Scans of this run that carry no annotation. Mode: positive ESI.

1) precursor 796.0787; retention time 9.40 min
60-100%: 184.074 | 25-60%: 146.982 | 5-25%: 86.097,185.077,597.487,599.503,621.490,625.515,651.534,652.540,653.549,654.553,721.475,723.492,733.513,734.517,745.481,749.511,780.550,781.559,782.567,783.565,793.588 | 0-5%: 622.488,655.566,737.463,739.465,792.592

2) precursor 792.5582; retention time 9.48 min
60-100%: 184.074 | 5-25%: 146.982,185.077,651.535,780.549 | 0-5%: 86.097,186.079,597.487,653.548,721.479,730.489,782.564,790.555

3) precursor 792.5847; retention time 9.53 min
60-100%: 184.074 | 5-25%: 146.982,164.008,185.076,597.486,649.518,651.536,729.484,730.487,731.492,747.494,749.507,780.553,782.564,789.558,790.541,792.588 | 0-5%: 86.098,186.078,606.493,650.523,721.479,748.494

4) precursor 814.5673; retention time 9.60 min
60-100%: 184.074 | 5-25%: 146.982,185.077,631.507,755.498,756.503,810.588,812.521,814.576 | 0-5%: 86.098,811.597,812.610

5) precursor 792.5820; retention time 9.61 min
60-100%: 184.073 | 25-60%: 146.982,164.008,649.519,730.488,790.538 | 5-25%: 86.097,120.967,185.077,606.493,627.537,650.519,651.533,729.485,731.495,747.493,748.498,780.552,789.562,792.587 | 0-5%: 341.306,749.506,788.561

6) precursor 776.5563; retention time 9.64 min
60-100%: 146.982,597.487,721.479 | 25-60%: 575.503 | 5-25%: 86.097,164.992,184.074,385.274,386.277,465.236,576.508,598.488,599.501,722.481,723.493 | 0-5%: 392.294,577.520

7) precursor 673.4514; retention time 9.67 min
60-100%: 673.447 | 5-25%: 184.073

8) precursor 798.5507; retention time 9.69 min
60-100%: 184.074 | 25-60%: 146.982 | 5-25%: 86.096,162.955,164.008,185.076,577.522,597.488,599.508,603.538,625.516,626.518,654.554,723.498,749.510,755.499,756.500,781.555,782.565,783.566,796.545,798.542 | 0-5%: 120.966,164.995,613.480,623.498,653.553,721.473,737.477,750.521,780.550,784.579,788.551

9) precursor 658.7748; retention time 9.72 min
60-100%: 658.773,659.107 | 5-25%: 658.414

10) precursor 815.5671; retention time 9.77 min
60-100%: 184.074 | 25-60%: 815.564 | 5-25%: 146.982,185.076,755.501,756.506,812.524,813.522 | 0-5%: 86.097,631.505,757.505,812.604,813.617

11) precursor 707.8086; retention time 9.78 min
60-100%: 184.074,707.807 | 5-25%: 185.076,528.469,652.477,653.447

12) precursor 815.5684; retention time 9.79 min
60-100%: 184.074 | 25-60%: 815.565 | 5-25%: 146.982,185.076,631.507,755.501,756.502,812.520,812.609,813.527 | 0-5%: 757.513

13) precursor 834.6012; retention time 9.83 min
60-100%: 146.982,184.074 | 25-60%: 649.516,773.508,775.525,832.579,834.598 | 5-25%: 86.097,185.079,626.527,629.552,630.562,647.493,648.503,650.522,651.535,652.538,771.495,772.496,774.517,776.526,777.528,830.570,831.570 | 0-5%: 147.985,631.553

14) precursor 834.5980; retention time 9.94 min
60-100%: 146.983,184.073,832.582,834.602 | 25-60%: 86.096,649.514,651.538,773.507,775.530 | 5-25%: 164.993,185.076,626.523,627.536,629.549,630.556,647.498,648.502,650.524,652.536,653.545,771.494,772.500,774.514,776.535,777.536,830.568,831.572 | 0-5%: 625.515

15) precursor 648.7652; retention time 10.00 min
60-100%: 648.772,649.102 | 5-25%: 647.474

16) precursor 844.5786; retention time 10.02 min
60-100%: 844.586 | 5-25%: 146.982,184.074,780.559,842.580 | 0-5%: 505.326,597.489,721.479,781.510,782.568,783.536,790.532,808.588,819.879,820.209

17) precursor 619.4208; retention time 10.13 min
60-100%: 619.421 | 25-60%: 540.007 | 5-25%: 616.490,616.580,617.437

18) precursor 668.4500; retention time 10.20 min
60-100%: 668.454 | 5-25%: 158.966,184.068,226.951,311.292

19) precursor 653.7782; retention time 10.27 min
60-100%: 653.777 | 5-25%: 226.950

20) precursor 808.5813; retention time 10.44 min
60-100%: 146.981,184.073,808.578 | 25-60%: 623.502,625.516,747.493,749.508,806.565 | 5-25%: 86.095,147.985,185.076,226.950,601.515,602.524,603.534,604.536,624.501,626.519,748.498,750.514,751.514 | 0-5%: 622.490,671.513

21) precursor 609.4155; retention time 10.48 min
60-100%: 609.412 | 5-25%: 129.987,200.951 | 0-5%: 90.978,299.302,606.485,607.280

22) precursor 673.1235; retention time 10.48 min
60-100%: 673.125 | 5-25%: 129.987,265.961,670.449

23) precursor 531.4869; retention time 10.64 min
60-100%: 531.485 | 5-25%: 90.978,158.964,226.952 | 0-5%: 129.988

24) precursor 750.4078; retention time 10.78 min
60-100%: 709.380 | 25-60%: 710.384,711.382 | 5-25%: 226.953,361.276,712.386

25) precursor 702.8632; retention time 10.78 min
60-100%: 226.953 | 5-25%: 90.977,158.965,184.071,362.926,452.152,645.376,677.466,677.784,678.137,700.960 | 0-5%: 129.987,185.077,265.960,678.477

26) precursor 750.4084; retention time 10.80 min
60-100%: 709.381 | 25-60%: 710.385,711.380 | 5-25%: 361.273,712.385

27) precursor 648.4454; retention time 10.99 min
60-100%: 648.445 | 5-25%: 158.964,226.951 | 0-5%: 129.986,216.925,645.685

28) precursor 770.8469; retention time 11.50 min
60-100%: 184.074,226.952 | 5-25%: 120.965,158.967,164.009,265.962,294.939,362.926,430.916,626.519,627.537,727.475 | 0-5%: 227.954,768.589

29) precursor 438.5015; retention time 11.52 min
60-100%: 438.503 | 5-25%: 129.989

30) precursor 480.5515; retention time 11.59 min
60-100%: 480.549 | 0-5%: 228.269

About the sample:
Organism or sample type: Mus musculus
Acquired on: impact
Preparation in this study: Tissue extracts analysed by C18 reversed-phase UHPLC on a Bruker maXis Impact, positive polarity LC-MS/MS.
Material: uterus
Method: C18 RP-UHPLC positive maXis Impact
